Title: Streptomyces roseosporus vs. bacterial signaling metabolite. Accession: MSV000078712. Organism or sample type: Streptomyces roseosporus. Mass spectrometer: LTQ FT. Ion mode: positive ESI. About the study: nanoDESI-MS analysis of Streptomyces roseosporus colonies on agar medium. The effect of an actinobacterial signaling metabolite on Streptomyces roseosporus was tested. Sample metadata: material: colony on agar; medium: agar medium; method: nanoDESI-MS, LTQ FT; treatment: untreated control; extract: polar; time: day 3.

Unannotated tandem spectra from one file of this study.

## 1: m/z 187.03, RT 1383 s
69.82	3
112.89	3
122.02	2
138.00	2
139.98	2
141.05	2
141.96	7
157.92	15
158.92	4
167.94	100
168.96	78
169.90	5
174.75	4
177.00	2

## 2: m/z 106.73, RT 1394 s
59.95	100
67.82	6
69.87	5
82.85	9
85.98	7
87.89	52
88.96	15
91.71	31
93.06	8
94.25	69
95.78	7
96.96	36
100.81	7
103.48	37

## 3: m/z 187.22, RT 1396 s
69.94	4
112.83	5
114.02	4
122.02	5
141.89	8
145.94	10
157.99	20
158.95	4
167.89	100
168.94	87
169.95	13
174.73	6
175.67	3
177.93	3

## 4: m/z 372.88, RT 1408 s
117.92	33
191.88	99
192.99	17
211.09	37
254.11	45
255.11	100
256.06	34
281.88	32
282.74	19
328.03	17
328.96	17
343.26	23
354.07	20
355.13	61

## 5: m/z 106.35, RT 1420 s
59.92	13
77.91	9
82.49	6
84.71	58
87.88	25
91.47	68
92.16	23
92.92	17
93.76	100
94.34	31
95.99	27
97.07	62
102.94	34
103.56	33

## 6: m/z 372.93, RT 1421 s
117.91	23
118.91	7
191.93	86
211.05	6
254.12	41
255.09	100
256.09	7
281.40	25
282.19	29
329.02	5
344.88	6
354.18	12
355.25	8
356.14	4

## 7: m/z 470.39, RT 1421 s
240.00	9
341.09	8
350.09	10
354.12	33
355.13	11
364.12	100
372.19	9
425.13	15
426.05	8
434.26	8
440.17	17
451.14	40
452.08	67
453.09	15

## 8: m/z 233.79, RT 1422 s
69.87	5
100.84	4
109.89	41
117.94	4
137.87	13
162.02	58
165.93	100
189.93	21
205.04	8
207.04	62
215.03	9
215.96	8
217.03	17
224.14	4

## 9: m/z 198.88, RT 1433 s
84.88	1
137.92	5
144.92	3
153.03	2
154.04	18
154.96	4
162.86	23
163.90	1
169.97	1
179.96	100
180.94	20
181.87	1

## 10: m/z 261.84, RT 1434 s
85.91	16
130.10	2
131.95	100
132.97	4
135.96	6
171.15	3
197.99	2
215.04	1
217.06	2
233.04	8
234.04	2
243.02	9
244.01	20
245.02	26

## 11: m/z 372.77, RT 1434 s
117.93	22
119.00	3
192.00	30
211.12	3
254.07	100
255.11	33
256.07	4
257.10	3
281.77	13
328.09	3
329.01	2
354.14	4
355.10	5
356.10	2

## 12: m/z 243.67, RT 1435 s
111.86	8
129.00	13
146.94	17
167.83	10
184.06	7
185.02	29
198.08	13
209.13	8
209.99	7
215.01	9
224.97	43
226.05	100
227.05	76
228.95	11

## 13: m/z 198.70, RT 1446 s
137.93	4
144.92	3
152.95	2
154.03	16
155.00	3
162.89	24
169.99	1
179.98	100
180.92	13

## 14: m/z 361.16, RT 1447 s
117.99	5
212.88	5
213.93	26
231.08	5
244.99	100
246.06	6
249.00	5
301.11	5
317.97	5
324.92	45
326.03	5
342.05	19
343.02	30
344.10	14

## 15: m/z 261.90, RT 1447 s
85.86	13
131.98	100
132.95	6
135.98	6
144.95	2
198.07	2
225.09	1
230.04	4
233.05	7
234.05	2
243.04	8
244.07	23
245.02	66
252.05	2

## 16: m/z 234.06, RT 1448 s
69.84	6
109.88	40
121.89	1
137.90	12
162.03	56
165.92	100
189.94	17
191.02	4
205.06	1
207.05	66
215.00	2
216.03	2
216.99	18
218.02	4

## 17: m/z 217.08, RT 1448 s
68.89	3
120.80	5
122.93	14
136.92	66
148.01	6
149.05	100
170.04	6
173.94	8
188.03	3
189.13	33
189.99	23
197.70	5
198.93	10
200.01	26

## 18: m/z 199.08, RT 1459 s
109.03	1
137.93	8
144.91	3
151.99	1
152.93	3
154.02	28
154.95	7
156.00	1
162.84	25
163.89	2
170.03	2
179.99	100
180.95	30
181.93	3

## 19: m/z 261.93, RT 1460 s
85.89	15
131.91	100
132.99	7
135.97	4
147.06	2
147.91	1
197.98	3
217.02	1
230.00	4
233.08	4
243.00	8
244.04	18
245.00	85
253.16	1

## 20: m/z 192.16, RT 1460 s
61.81	5
122.92	11
146.96	10
151.88	8
162.05	32
164.85	4
170.68	9
172.96	46
173.87	85
174.92	17
179.85	6
182.01	6
182.97	100
183.67	10
